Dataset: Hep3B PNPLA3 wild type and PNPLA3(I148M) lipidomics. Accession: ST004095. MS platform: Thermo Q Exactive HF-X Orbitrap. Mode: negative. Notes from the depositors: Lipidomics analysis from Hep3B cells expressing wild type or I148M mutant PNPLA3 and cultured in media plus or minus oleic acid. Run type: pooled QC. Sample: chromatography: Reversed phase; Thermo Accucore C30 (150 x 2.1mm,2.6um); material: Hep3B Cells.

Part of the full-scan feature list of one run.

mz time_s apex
1506.054 719 9.0e4
937.582 719 8.2e4
818.544 719 6.3e4
772.760 719 5.0e4
955.553 720 3.4e5
798.537 720 8.2e4
1655.109 720 7.5e4
831.646 720 6.6e4
203.060 720 5.8e4
219.878 720 4.6e4
315.254 720 4.5e4
884.565 721 2.6e5
900.498 721 1.7e5
786.567 721 6.5e4
453.431 722 1.7e5
1550.112 722 1.1e5
1538.114 722 1.1e5
868.598 722 9.0e4
702.586 722 7.7e4
297.153 723 9.1e4
862.598 723 7.2e4
499.435 723 5.9e4
312.172 723 4.9e4
511.473 723 4.0e4
903.515 724 7.9e4
242.176 724 5.4e4
766.932 724 5.4e4
1563.129 724 5.0e4
1496.068 724 4.5e4
736.551 725 1.4e5
760.550 725 1.2e5
896.498 725 1.1e5
748.615 725 8.3e4
757.559 725 7.9e4
807.553 725 5.9e4
468.450 725 5.0e4
796.512 726 2.4e5
836.582 726 2.1e5
848.544 726 1.7e5
1304.049 726 5.9e4
933.579 726 5.8e4
914.584 726 1.4e5
864.499 726 7.0e4
858.483 726 5.9e4
883.485 726 5.2e4
757.647 727 3.0e5
825.634 727 2.8e5
867.596 727 2.5e5
241.996 727 9.8e4
608.507 727 8.5e4
1525.102 727 4.9e4
668.547 728 3.4e5
582.244 728 1.3e5
586.628 728 1.1e5
578.435 728 9.4e4
226.965 728 8.1e4
626.536 728 7.7e4
889.502 728 6.5e4
786.568 728 6.2e4
482.466 728 5.2e4
740.564 728 4.5e4
861.550 729 3.5e5
696.488 729 2.2e5
846.528 729 1.2e5
582.762 729 1.1e5
583.459 729 9.2e4
621.521 729 7.2e4
236.105 729 7.1e4
527.467 729 6.9e4
816.509 729 6.5e4
782.496 729 6.1e4
774.639 729 5.6e4
650.187 729 5.5e4
1290.035 730 9.4e4
1275.792 730 9.3e4
207.088 730 6.5e4
650.797 730 5.6e4
956.556 730 4.6e4
227.092 730 4.0e4
862.558 731 3.5e5
888.498 731 1.4e5
214.407 731 1.4e5
781.550 731 9.5e4
601.506 731 9.1e4
817.514 731 5.5e4
840.617 731 5.4e4
749.570 731 4.8e4
711.653 731 4.4e4
735.520 732 2.0e5
839.562 732 1.5e5
934.647 732 1.2e5
638.498 732 1.2e5
795.635 732 1.0e5
882.482 732 8.2e4
788.589 732 6.8e4
474.286 732 6.7e4
926.535 732 6.1e4
242.994 732 5.7e4
790.593 732 5.2e4
215.128 732 4.8e4
806.556 732 4.6e4
1122.715 732 1.6e5
570.510 732 1.5e5
737.678 732 9.6e4
876.499 732 4.6e4
239.092 732 4.5e4
248.973 733 2.2e5
742.632 733 8.3e4
715.612 733 7.4e4
859.590 733 6.8e4
312.172 733 5.8e4
484.445 733 3.9e4
902.514 734 1.9e5
880.532 734 1.4e5
736.585 734 8.6e4
967.553 734 6.1e4
454.435 734 5.8e4
897.503 734 5.5e4
845.533 734 4.4e4
832.650 734 4.1e4
763.602 735 1.6e5
875.566 735 1.6e5
970.501 735 6.2e4
841.625 735 4.5e4
412.388 735 4.0e4
719.586 736 7.3e4
964.485 736 5.6e4
228.905 736 4.1e4
629.443 736 4.0e4
595.325 737 3.9e4
244.985 738 1.3e5
826.636 738 1.2e5
329.033 738 1.1e5
271.016 738 8.4e4
407.168 738 6.3e4
952.550 738 5.5e4
264.934 738 5.5e4
212.979 739 2.8e5
930.623 739 6.4e4
903.605 739 5.0e4
299.919 740 1.2e5
769.572 740 1.2e5
310.931 740 7.0e4
877.644 740 4.5e4
384.935 740 4.3e4
226.978 740 2.2e5
485.000 740 8.1e4
300.096 740 8.0e4
359.071 740 4.1e4
799.550 741 2.6e5
800.547 741 2.5e5
249.963 741 1.7e5
864.573 741 6.9e4
990.566 741 5.6e4
316.948 741 4.7e4
232.986 741 4.0e4
794.632 742 3.5e5
812.582 742 2.9e5
698.513 742 1.1e5
690.508 742 6.0e4
910.578 742 5.6e4
426.403 742 4.1e4
242.943 743 1.8e5
737.677 743 5.4e4
965.553 743 4.4e4
224.880 743 4.2e4
806.669 743 4.1e4
481.462 744 1.1e5
924.585 744 4.7e4
249.978 745 1.2e5
724.530 745 1.2e5
911.574 745 1.2e5
972.596 745 7.2e4
598.497 745 4.5e4
770.575 746 8.0e4
1207.767 746 6.0e4
220.877 746 5.5e4
762.566 747 2.4e5
946.580 747 2.0e5
801.614 748 2.7e5
914.535 748 2.0e5
562.520 748 1.6e5
1509.157 748 2.4e5
1614.164 748 2.1e5
778.958 749 3.3e5
908.519 749 2.7e5
1638.169 749 1.3e5
772.271 750 3.4e5
1606.123 751 2.4e5
778.184 752 1.6e5
918.555 754 3.5e5
1647.143 754 3.4e5
1526.111 754 3.1e5
201.400 754 2.9e5
302.828 754 2.3e5
887.611 756 2.1e5
302.831 757 2.5e5
809.592 758 3.0e5
649.515 760 2.5e5
207.899 761 2.1e5
207.904 761 2.0e5
207.648 762 3.5e5
966.566 762 2.1e5
1684.172 762 2.1e5
838.629 764 2.8e5
824.650 764 2.7e5
207.653 765 3.2e5
888.576 765 2.5e5
964.631 765 1.8e5
722.150 765 1.7e5
710.965 766 1.8e5
439.415 766 1.6e5
944.572 766 1.9e5
963.627 767 2.8e5
716.172 767 2.5e5
798.606 767 2.4e5
747.617 769 2.4e5
846.479 769 2.3e5
1570.104 769 2.0e5
803.618 769 1.9e5
1598.127 770 1.4e5
1596.117 771 2.2e5
1640.180 772 2.2e5
1508.067 773 2.7e5
302.828 773 2.1e5
803.566 773 1.8e5
878.514 774 2.9e5
826.501 774 2.8e5
749.483 774 2.3e5
1597.121 774 2.2e5
281.249 774 2.1e5
922.580 775 2.7e5
742.663 775 2.7e5
1509.071 775 2.6e5
737.672 775 2.4e5
806.540 775 2.0e5
214.135 775 1.1e5
1175.288 776 2.5e5
1174.292 776 1.8e5
1532.068 777 3.0e5
736.531 777 2.3e5
781.560 777 2.1e5
1484.068 778 2.4e5
481.332 778 2.4e5
1044.856 779 2.6e5
854.640 779 2.1e5
649.514 780 2.2e5
1075.886 780 2.0e5
767.863 780 1.9e5
701.584 780 1.8e5
709.646 780 3.4e5
765.201 780 2.3e5
761.384 781 3.4e5
303.232 781 2.0e5
829.537 781 1.5e5
702.589 782 1.4e5
1485.071 783 2.5e5
473.282 783 2.1e5
801.564 784 2.5e5
719.532 784 1.7e5
214.408 785 3.1e5
664.514 785 2.1e5
826.561 786 3.2e5
1582.093 786 1.3e5
425.400 786 1.3e5
760.515 786 1.2e5
852.575 786 1.1e5
964.485 786 1.1e5
1575.138 786 1.0e5
757.646 786 8.6e4
774.533 786 8.6e4
652.512 787 1.9e5
727.647 787 1.5e5
1327.810 787 1.2e5
922.517 787 9.7e4
808.588 787 9.4e4
820.563 787 9.0e4
785.514 787 8.8e4
786.528 788 1.2e5
578.516 788 9.1e4
837.611 788 7.1e4
802.613 788 6.3e4
823.659 788 6.2e4
843.540 788 1.2e5
883.614 788 6.9e4
207.648 788 5.7e4
830.664 789 1.2e5
797.967 789 4.4e4
704.523 790 1.7e5
1590.167 790 1.4e5
940.549 790 1.3e5
874.571 790 1.2e5
1616.180 790 1.1e5
857.532 790 1.1e5
859.617 790 1.0e5
846.548 790 9.3e4
838.598 790 9.3e4
821.566 790 8.5e4
1592.173 790 7.7e4
944.572 790 5.6e4
748.570 790 5.2e4
850.558 790 4.7e4
777.611 791 3.5e5
830.685 791 1.4e5
817.574 791 9.7e4
907.627 791 8.9e4
764.525 791 7.1e4
344.979 791 7.1e4
221.154 791 6.5e4
271.228 791 5.0e4
248.952 791 5.0e4
934.534 792 9.9e4
961.553 792 7.8e4
966.566 793 2.0e5
1591.169 793 1.2e5
1596.116 793 6.9e4
1017.837 793 6.0e4
1028.536 793 5.8e4
874.502 793 5.3e4
856.529 794 2.0e5
830.499 794 1.3e5
914.552 794 7.9e4
847.584 794 7.5e4
737.672 794 5.5e4
941.488 794 5.4e4
1009.474 794 4.1e4
863.565 794 3.3e5
1379.841 794 2.1e5
1486.084 794 1.5e5
795.635 794 1.1e5
1530.139 794 1.1e5
946.501 794 1.1e5
1533.086 794 6.2e4
1508.069 794 5.3e4
878.513 795 3.5e5
872.497 795 3.1e5
853.644 795 2.0e5
900.584 795 1.7e5
1502.117 795 1.4e5
826.502 795 1.2e5
736.679 795 8.4e4
772.576 795 6.3e4
894.488 795 4.7e4
302.829 795 4.2e4
749.491 795 4.1e4
1002.520 795 3.9e4
750.545 796 1.6e5
940.485 796 1.1e5
748.471 796 8.2e4
1034.553 796 8.0e4
787.533 796 5.2e4
719.537 796 4.3e4
1192.756 797 2.3e5
803.565 797 2.2e5
1480.889 797 2.0e5
960.550 797 1.3e5
397.368 797 6.1e4
830.160 797 5.9e4
297.243 797 4.8e4
801.573 798 3.5e5
839.563 798 1.6e5
1014.488 798 4.4e4
915.599 799 2.0e5
840.574 799 1.4e5
967.569 799 1.1e5
778.639 799 7.6e4
1008.539 799 5.7e4
848.588 799 4.7e4
1574.136 799 4.4e4
957.570 801 2.2e5
862.597 801 1.5e5
854.644 801 1.0e5
811.579 801 9.6e4
622.541 801 7.7e4
800.560 801 7.0e4
280.983 801 6.7e4
825.634 801 6.5e4
657.475 801 5.4e4
869.609 801 4.5e4
474.286 801 4.3e4
829.587 802 1.1e5
1025.556 802 6.2e4
690.531 803 7.0e4
859.582 803 5.1e4
216.879 803 4.5e4
866.584 803 4.4e4
215.128 803 4.4e4
842.591 804 1.3e5
863.602 804 9.5e4
750.531 804 7.7e4
888.541 804 4.7e4
842.534 804 1.3e5
822.527 804 8.4e4
803.627 804 5.6e4
1345.795 804 4.0e4
877.582 805 7.1e4
873.669 805 6.9e4
1102.541 805 3.9e4
910.521 805 3.9e4
941.554 806 7.0e4
